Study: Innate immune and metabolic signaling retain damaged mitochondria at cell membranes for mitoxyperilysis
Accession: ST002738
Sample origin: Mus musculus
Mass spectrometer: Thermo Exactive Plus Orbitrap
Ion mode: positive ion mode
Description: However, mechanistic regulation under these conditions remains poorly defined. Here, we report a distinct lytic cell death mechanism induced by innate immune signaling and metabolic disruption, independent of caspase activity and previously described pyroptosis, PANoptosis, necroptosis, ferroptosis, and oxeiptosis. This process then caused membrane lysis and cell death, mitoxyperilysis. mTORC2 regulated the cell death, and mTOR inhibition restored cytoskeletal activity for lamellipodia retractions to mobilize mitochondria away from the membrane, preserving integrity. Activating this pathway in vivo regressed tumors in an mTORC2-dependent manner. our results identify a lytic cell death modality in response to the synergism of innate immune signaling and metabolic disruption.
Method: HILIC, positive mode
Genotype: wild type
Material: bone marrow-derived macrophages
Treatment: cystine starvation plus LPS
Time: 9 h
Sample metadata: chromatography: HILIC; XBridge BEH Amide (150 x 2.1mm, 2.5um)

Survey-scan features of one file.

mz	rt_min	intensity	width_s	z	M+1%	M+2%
758.5657	8.77	3.5e5	65	-	-	-
283.0491	8.77	3.0e5	41	-	-	-
746.5674	8.77	3.0e5	70	1	45	-
243.1822	8.81	2.4e6	19	2	29	-
521.3344	8.81	1.4e6	19	1	27	31
485.3575	8.81	8.5e5	17	1	30	-
127.0613	8.81	4.8e5	19	-	-	-
434.7790	8.81	3.6e5	36	2	59	-
260.1671	8.85	2.1e6	22	1	14	-
760.5813	8.85	1.3e6	65	1	47	-
388.2529	8.85	6.0e5	12	-	-	-
393.2082	8.85	2.7e5	12	-	-	-
80.9478	8.89	2.4e6	36	-	-	-
732.5512	8.89	1.9e6	48	1	44	-
734.5674	8.89	1.2e6	53	1	48	13
315.1428	8.89	2.5e5	98	-	-	-
341.0074	8.89	2.2e5	39	-	-	-
133.0646	8.89	2.2e5	52	-	-	-
718.5715	8.89	2.1e5	62	-	-	-
299.0935	8.94	1.5e6	19	1	21	37
135.0803	8.94	1.4e6	27	-	-	-
82.9448	8.94	8.6e5	36	-	-	-
704.5195	8.94	6.7e5	34	1	37	-
296.0803	8.94	6.0e5	19	-	-	-
233.0949	8.94	4.1e5	14	-	-	-
718.5355	8.94	4.1e5	58	1	42	-
61.0107	8.94	3.7e5	22	-	-	-
195.1224	8.94	2.6e5	31	-	-	-
61.0102	8.94	2.2e5	19	-	-	-
300.2887	8.94	2.1e5	48	-	-	-
246.1515	8.97	1.9e6	17	1	12	-
336.0521	8.97	9.8e5	31	-	-	-
713.0640	8.97	7.3e5	34	-	-	-
116.0817	8.97	7.1e5	103	-	-	-
342.0432	8.97	5.8e5	34	-	-	-
711.0670	8.97	5.5e5	39	-	-	-
715.0611	8.97	5.3e5	34	-	-	-
239.1054	8.97	4.5e5	62	-	-	-
610.1816	8.97	4.4e5	147	1	41	32
217.1042	8.97	3.8e5	19	-	-	-
717.0582	8.97	3.6e5	34	-	-	-
720.5515	8.97	3.6e5	41	1	50	-
121.0526	8.97	3.6e5	34	-	-	-
330.0854	8.97	3.5e5	22	-	-	-
238.0929	8.97	3.0e5	19	-	-	-
432.2791	8.97	3.0e5	17	-	-	-
266.0875	8.97	3.0e5	22	-	-	-
446.0526	8.97	3.0e5	24	-	-	-
709.0700	8.97	2.8e5	39	-	-	-
444.0556	8.97	2.8e5	22	-	-	-
393.0493	8.97	2.5e5	24	-	-	-
787.6006	8.97	2.2e5	67	-	-	-
163.0421	8.97	2.1e5	22	-	-	-
338.0491	9.02	2.0e6	36	-	-	-
340.0461	9.02	1.6e6	31	-	-	-
177.0433	9.02	8.0e5	41	-	-	-
179.0403	9.02	7.5e5	39	-	-	-
272.1307	9.02	7.0e5	24	1	18	-
810.6785	9.02	4.7e5	10	1	63	-
585.3731	9.02	4.7e5	24	-	-	-
285.0462	9.02	4.5e5	39	-	-	-
287.0432	9.02	3.3e5	34	-	-	-
345.0015	9.02	3.1e5	39	-	-	-
173.0782	9.02	2.5e5	22	-	-	-
812.6950	9.02	2.5e5	14	1	53	-
374.2274	9.02	2.1e5	14	-	-	-
782.6468	9.02	2.1e5	10	-	-	-
240.0450	9.06	7.4e5	19	-	-	-
120.0654	9.06	7.0e5	17	-	-	-
784.6627	9.06	6.5e5	14	1	55	-
203.1387	9.06	4.7e5	10	-	-	-
445.1846	9.06	4.2e5	12	-	-	-
462.2112	9.06	4.2e5	14	-	-	-
120.0806	9.06	3.8e5	12	-	-	-
242.0420	9.06	2.2e5	19	-	-	-
706.5353	9.09	3.1e6	29	1	41	10
194.0809	9.09	2.8e6	7	-	-	-
165.0755	9.09	2.6e6	12	-	-	-
376.1889	9.09	1.6e6	7	-	-	-
321.1298	9.09	1.4e6	12	1	15	-
408.2117	9.09	1.4e6	10	-	-	-
344.2056	9.09	1.2e6	10	-	-	-
129.0544	9.09	6.4e5	12	-	-	-
434.2420	9.09	6.1e5	7	-	-	-
887.5610	9.09	5.1e5	24	1	62	27
786.5972	9.09	4.4e5	60	-	-	-
596.2372	9.09	3.7e5	14	-	-	-
316.1744	9.09	3.5e5	12	-	-	-
147.0650	9.09	3.2e5	14	-	-	-
728.6008	9.09	3.1e5	10	-	-	-
357.2008	9.09	3.0e5	10	-	-	-
692.5196	9.09	2.7e5	36	1	43	-
476.3055	9.09	2.4e5	10	-	-	-
232.1360	9.09	2.3e5	26	-	-	-
627.5324	9.14	2.3e6	12	1	39	-
599.5021	9.14	1.1e6	12	1	49	-
722.5512	9.14	8.4e5	10	1	38	-
682.5582	9.14	7.0e5	10	-	-	-
678.5036	9.14	7.0e5	34	1	41	-
601.5179	9.14	6.7e5	31	1	40	-
629.5488	9.14	6.7e5	14	1	46	-
625.5168	9.14	6.7e5	12	1	41	-
885.5430	9.14	6.2e5	34	1	47	-
74.0963	9.14	5.1e5	122	-	-	-
876.5555	9.14	4.2e5	12	1	49	-
859.5275	9.14	3.1e5	44	1	56	-
881.5112	9.14	2.7e5	29	1	60	-
503.2380	9.14	2.1e5	14	-	-	-
603.5334	9.18	2.1e6	36	1	43	6
250.0927	9.18	1.7e6	24	1	12	-
880.5872	9.18	4.6e5	34	1	56	-
863.5603	9.18	3.8e5	17	1	38	-
238.0891	9.22	3.1e5	19	-	-	-
167.0813	9.26	5.2e5	60	-	-	-
343.0043	9.26	3.9e5	15	-	-	-
190.0472	9.26	3.5e5	39	-	-	-
265.0787	9.26	3.1e5	10	-	-	-
279.0900	9.26	2.1e5	51	-	-	-
209.1505	9.30	4.8e5	17	-	-	-
122.0599	9.30	4.8e5	39	-	-	-
130.1589	9.34	9.0e5	82	-	-	-
323.1048	9.34	4.4e5	19	-	-	-
254.2219	9.38	8.4e5	48	1	16	-
314.3406	9.38	5.4e5	29	1	20	-
632.1932	9.38	5.1e5	12	-	-	-
691.1835	9.38	3.9e5	10	-	-	-
379.0687	9.38	2.5e5	10	-	-	-
373.0606	9.38	2.4e5	10	-	-	-
209.2008	9.38	2.2e5	31	-	-	-
213.1957	9.42	8.2e5	48	1	15	-
114.0371	9.42	6.8e5	14	-	-	-
307.1100	9.42	5.1e5	14	1	15	-
352.1313	9.42	3.4e5	14	-	-	-
91.0539	9.42	3.4e5	12	-	-	-
132.0766	9.42	2.6e5	85	-	-	-
218.1204	9.42	2.6e5	29	-	-	-
161.0420	9.42	2.3e5	12	-	-	-
227.1748	9.42	2.2e5	36	-	-	-
183.0612	9.42	2.2e5	44	-	-	-
142.0348	9.42	2.1e5	44	-	-	-
295.1101	9.46	8.3e5	10	-	-	-
837.5428	9.46	3.7e5	68	-	-	-
605.5498	9.46	2.6e5	48	-	-	-
157.1697	9.46	2.5e5	51	-	-	-
290.1411	9.50	1.6e6	27	1	15	-
575.5017	9.50	6.8e5	27	1	39	-
115.0501	9.50	4.1e5	22	-	-	-
121.0395	9.50	2.5e5	19	-	-	-
473.2635	9.54	6.2e5	12	1	36	-
113.0708	9.54	3.8e5	34	-	-	-
577.5175	9.62	7.1e5	31	1	37	-
311.1049	9.62	6.8e5	22	1	13	-
521.3343	9.62	3.8e5	44	1	32	-
138.0912	9.66	2.4e6	106	-	-	-
126.0660	9.66	9.0e5	36	-	-	-
179.0403	9.66	8.4e5	27	-	-	-
177.0432	9.66	8.4e5	27	-	-	-
204.1049	9.66	6.8e5	34	1	11	-
384.7707	9.66	4.0e5	29	-	-	-
142.0861	9.66	3.3e5	15	-	-	-
211.1073	9.66	2.3e5	19	-	-	-
385.2725	9.70	4.8e5	12	-	-	-
258.2784	9.74	2.2e6	39	1	17	-
276.1255	9.74	3.3e5	32	-	-	-
157.9745	9.78	2.4e6	44	-	-	-
305.1519	9.78	2.2e6	10	1	14	-
132.1018	9.78	1.2e6	10	-	-	-
159.9699	9.78	8.4e5	44	-	-	-
174.0580	9.78	8.3e5	12	-	-	-
139.9877	9.78	8.1e5	46	-	-	-
174.9564	9.78	6.5e5	27	-	-	-
363.2048	9.78	4.8e5	12	-	-	-
315.1427	9.78	4.5e5	17	-	-	-
175.9849	9.78	4.1e5	60	-	-	-
133.9300	9.78	4.0e5	22	-	-	-
303.0762	9.78	3.4e5	17	-	-	-
141.9832	9.78	3.3e5	44	-	-	-
327.1337	9.78	2.9e5	10	-	-	-
181.0373	9.78	2.8e5	27	-	-	-
133.0646	9.78	2.4e5	19	-	-	-
297.1322	9.78	2.4e5	19	-	-	-
279.0788	9.78	2.1e5	15	-	-	-
176.9519	9.78	2.1e5	32	-	-	-
339.2881	9.82	2.6e6	12	1	23	-
247.1103	9.82	1.7e6	12	-	-	-
166.0860	9.82	1.6e6	17	1	11	-
120.0806	9.82	5.8e5	17	-	-	-
533.2843	9.82	5.6e5	12	1	29	-
298.3093	9.82	2.7e5	22	-	-	-
790.5559	9.86	2.1e6	41	1	46	12
339.1360	9.86	1.5e6	15	1	15	-
199.1802	9.86	8.5e5	51	1	12	-
362.1731	9.86	3.5e5	15	-	-	-
174.0548	9.86	2.6e5	17	-	-	-
788.5401	9.90	1.4e6	41	1	44	-
397.1891	9.90	6.3e5	12	-	-	-
836.5390	9.90	5.4e5	70	-	-	-
810.5978	9.90	4.1e5	10	1	54	-
394.1959	9.90	4.1e5	12	-	-	-
810.5231	9.90	3.7e5	44	1	49	-
165.0507	9.90	3.3e5	46	-	-	-
174.0217	9.90	3.2e5	15	-	-	-
361.1180	9.90	3.1e5	12	-	-	-
774.5397	9.90	2.8e5	10	-	-	-
838.5547	9.90	2.5e5	68	1	62	-
94.0449	9.90	2.5e5	43	-	-	-
762.5242	9.94	2.4e6	36	1	44	11
724.5246	9.94	9.9e5	10	1	44	-
812.5396	9.94	8.0e5	63	1	48	-
750.5396	9.94	7.2e5	10	1	51	-
734.4940	9.94	6.8e5	31	1	47	-
539.2759	9.94	6.2e5	10	-	-	-
784.5066	9.94	5.5e5	31	1	48	-
760.5085	9.94	5.4e5	34	-	-	-
782.5651	9.94	5.1e5	12	1	63	-
748.5232	9.94	4.6e5	10	-	-	-
579.2679	9.94	4.6e5	7	-	-	-
752.5554	9.94	4.6e5	12	1	58	-
557.2854	9.94	4.1e5	10	-	-	-
808.5810	9.94	3.6e5	12	-	-	-
396.1574	9.94	3.4e5	12	-	-	-
353.1517	9.94	2.9e5	17	-	-	-
814.5568	9.94	2.5e5	65	1	59	-
223.1072	9.94	2.2e5	10	-	-	-
778.5713	9.94	2.2e5	10	-	-	-
240.2064	9.98	1.1e6	44	1	14	-
784.5821	9.98	6.6e5	10	-	-	-
293.1900	9.98	6.4e5	19	2	39	-
585.3731	9.98	4.7e5	19	1	39	-
125.0708	9.98	4.6e5	19	-	-	-
355.1310	9.98	4.2e5	15	-	-	-
182.0809	9.98	3.1e5	15	-	-	-
121.9660	9.98	3.0e5	63	-	-	-
311.2571	9.98	2.3e5	10	-	-	-
297.0895	9.98	2.2e5	15	-	-	-
392.1837	9.98	2.2e5	10	-	-	-
758.5657	10.02	1.6e6	10	1	51	-
788.6138	10.02	5.8e5	15	1	56	-
728.5566	10.02	3.8e5	12	1	44	-
768.5501	10.02	3.7e5	12	-	-	-
393.1579	10.02	3.4e5	19	-	-	-
110.5213	10.02	3.1e5	19	-	-	-
744.5873	10.02	2.9e5	10	-	-	-
258.1151	10.02	2.3e5	39	-	-	-
702.5403	10.06	1.3e6	12	1	41	-
746.6035	10.06	1.1e6	12	1	47	-
511.3022	10.06	1.0e6	10	1	31	-
493.2915	10.06	1.0e6	10	-	-	-
182.1901	10.06	6.2e5	27	1	15	-
718.5718	10.06	6.0e5	12	1	42	-
383.1623	10.06	5.7e5	31	1	22	-
533.2847	10.06	5.6e5	12	-	-	-
475.2806	10.06	4.6e5	10	-	-	-
730.5723	10.06	2.9e5	14	-	-	-
700.5249	10.06	2.7e5	10	-	-	-
780.6313	10.06	2.4e5	12	-	-	-
115.0170	10.06	2.2e5	19	-	-	-
734.5673	10.10	2.6e6	12	1	43	11
272.1307	10.10	1.2e6	44	1	15	-
744.5514	10.10	9.6e5	12	1	47	-
132.1018	10.10	9.4e5	12	-	-	-
245.1489	10.10	8.2e5	12	-	-	-
746.5675	10.10	7.6e5	17	1	53	-
192.0686	10.10	6.3e5	12	-	-	-
144.0654	10.10	5.8e5	14	-	-	-
271.2623	10.10	5.5e5	53	1	18	-
720.5522	10.10	4.6e5	10	-	-	-
720.5876	10.10	2.6e5	14	1	52	-
674.5087	10.10	2.4e5	10	-	-	-
706.5352	10.14	2.6e6	12	1	38	-
718.5355	10.14	7.8e5	12	1	42	-
704.5196	10.14	4.8e5	10	-	-	-
154.0860	10.14	2.6e5	111	-	-	-
716.5199	10.14	2.3e5	7	-	-	-
61.0398	10.18	2.4e6	34	-	-	-
217.1542	10.18	4.6e5	46	-	-	-
378.1469	10.18	3.9e5	12	-	-	-
122.0810	10.18	3.6e5	68	-	-	-
380.1626	10.18	2.8e5	12	-	-	-
174.9798	10.18	2.8e5	29	-	-	-
690.5037	10.18	2.4e5	10	-	-	-
464.2817	10.18	2.3e5	10	-	-	-
353.1153	10.22	6.9e5	68	-	-	-
124.0755	10.22	3.1e5	46	-	-	-
230.2472	10.26	2.4e6	29	1	15	-
134.0598	10.26	1.7e6	27	1	9	-
811.6655	10.26	7.0e5	17	1	60	-
113.0343	10.26	2.6e5	14	-	-	-
530.2869	10.26	2.5e5	10	-	-	-
155.1540	10.30	2.3e6	27	1	11	-
150.0581	10.30	1.5e6	22	-	-	-
785.6494	10.30	1.5e6	17	1	50	-
185.1645	10.30	1.2e6	60	1	12	-
184.0719	10.30	6.2e5	26	-	-	-
799.6651	10.30	3.4e5	17	1	56	-
156.0514	10.30	2.6e5	29	-	-	-
242.0420	10.30	2.4e5	65	-	-	-
171.0780	10.30	2.1e5	29	-	-	-
323.1082	10.34	2.1e6	19	1	11	9
243.1822	10.34	1.2e6	56	2	31	-
309.1256	10.34	9.1e5	39	1	14	-
381.1611	10.34	7.8e5	19	-	-	-
240.0449	10.34	6.5e5	72	-	-	-
426.1680	10.34	4.3e5	10	-	-	-
757.6179	10.34	2.9e5	12	1	44	-
729.5874	10.38	9.6e5	12	1	53	-
485.3573	10.38	8.1e5	24	1	30	-
759.6334	10.38	7.4e5	14	-	-	-
227.1942	10.38	3.7e5	55	-	-	-
717.5873	10.42	2.4e6	12	1	36	8
419.3143	10.42	1.1e6	397	1	26	-
404.2346	10.42	3.3e5	332	-	-	-
428.3721	10.47	2.2e6	10	1	24	-
793.4670	10.47	1.5e6	17	1	51	37
730.5313	10.47	1.3e6	12	2	88	-
124.9996	10.47	1.3e6	14	-	-	-
399.7625	10.47	1.2e6	12	2	51	-
479.3233	10.47	1.2e6	12	1	21	-
761.6236	10.47	1.1e6	12	1	46	-
343.2102	10.47	9.4e5	397	1	21	-
102.0912	10.47	2.8e5	24	-	-	-
499.0558	10.47	2.1e5	26	-	-	-
118.0860	10.50	1.9e6	17	1	8	-
123.0790	10.50	9.6e5	19	-	-	-
463.3283	10.50	6.8e5	12	1	22	-
481.3388	10.50	5.0e5	12	-	-	-
120.1017	10.50	3.4e5	17	-	-	-
379.2493	10.50	2.6e5	12	-	-	-
414.3565	10.54	7.1e5	9	-	-	-
585.3731	10.54	4.3e5	19	1	37	-
269.1374	10.54	4.1e5	397	-	-	-
424.3408	10.54	3.5e5	12	-	-	-
267.1443	10.58	7.5e5	43	1	15	-
376.1887	10.58	2.6e5	14	-	-	-
673.5243	10.58	2.6e5	10	-	-	-
434.2419	10.58	2.1e5	12	-	-	-
226.1908	10.62	2.8e6	55	-	-	-
293.1898	10.62	7.0e5	21	2	40	-
661.5254	10.62	4.8e5	12	1	32	-
647.5099	10.62	3.2e5	10	-	-	-
135.0802	10.62	2.3e5	19	-	-	-
398.3251	10.66	2.0e6	12	1	23	-
110.5214	10.66	3.2e5	17	-	-	-
263.1051	10.66	2.7e5	12	-	-	-
253.1063	10.66	2.1e5	12	-	-	-
508.3751	10.70	1.2e6	10	1	25	-
386.3251	10.70	7.9e5	10	-	-	-
408.2115	10.70	3.6e5	12	-	-	-
113.0343	10.70	2.8e5	12	-	-	-
71.0852	10.70	2.2e5	14	-	-	-
836.5388	10.74	9.5e5	26	1	55	-
326.3768	10.74	9.2e5	12	1	18	-
494.3593	10.74	6.8e5	17	-	-	-
154.9771	10.74	4.6e5	189	-	-	-
103.9553	10.74	4.5e5	26	-	-	-
451.2175	10.74	3.5e5	14	-	-	-
862.6208	10.74	3.5e5	10	1	54	-
192.1379	10.74	2.9e5	57	-	-	-
98.0134	10.74	2.6e5	33	-	-	-
156.9745	10.74	2.4e5	90	-	-	-
136.0214	10.74	2.4e5	228	-	-	-
173.9845	10.78	2.7e6	127	1	4	-
154.9899	10.78	2.1e6	83	-	-	-
113.9635	10.78	1.8e6	107	-	-	-
706.5917	10.78	1.3e6	10	-	-	-
163.9902	10.78	1.1e6	57	-	-	-
506.3593	10.78	1.1e6	10	1	33	-
215.0109	10.78	1.0e6	69	-	-	-
89.5065	10.78	9.4e5	21	-	-	-
811.6654	10.78	7.7e5	14	1	59	-
812.5397	10.78	7.7e5	35	1	58	-
153.9786	10.78	6.9e5	95	-	-	-
717.5509	10.78	4.4e5	12	-	-	-
97.5142	10.78	4.2e5	64	-	-	-
205.0167	10.78	4.1e5	62	-	-	-
196.0036	10.78	3.8e5	244	-	-	-
99.0135	10.78	3.5e5	19	-	-	-
153.0107	10.78	3.3e5	74	-	-	-
114.9473	10.78	3.0e5	74	-	-	-
190.9665	10.78	2.9e5	95	-	-	-
141.9831	10.78	2.6e5	38	-	-	-
192.0513	10.78	2.5e5	24	-	-	-
280.1846	10.78	2.2e5	17	3	64	-
785.6492	10.82	2.2e6	14	1	45	-
360.3610	10.82	1.3e6	12	1	31	-
298.3456	10.82	9.1e5	12	-	-	-
799.6647	10.82	6.0e5	17	1	52	-
194.0808	10.82	3.5e5	21	-	-	-
611.5369	10.82	2.4e5	9	-	-	-
625.5163	10.86	2.6e6	12	1	45	-
787.6651	10.86	2.4e6	33	1	51	15
124.0867	10.86	2.3e6	26	-	-	-
270.3146	10.86	1.3e6	28	1	21	-
759.6331	10.86	1.1e6	21	1	48	38
123.0788	10.86	8.8e5	19	-	-	-
82.0524	10.86	6.5e5	12	-	-	-
729.5867	10.86	5.2e5	12	-	-	-
81.0446	10.86	4.5e5	12	-	-	-
242.1835	10.86	4.4e5	21	-	-	-
251.0766	10.86	3.7e5	43	-	-	-
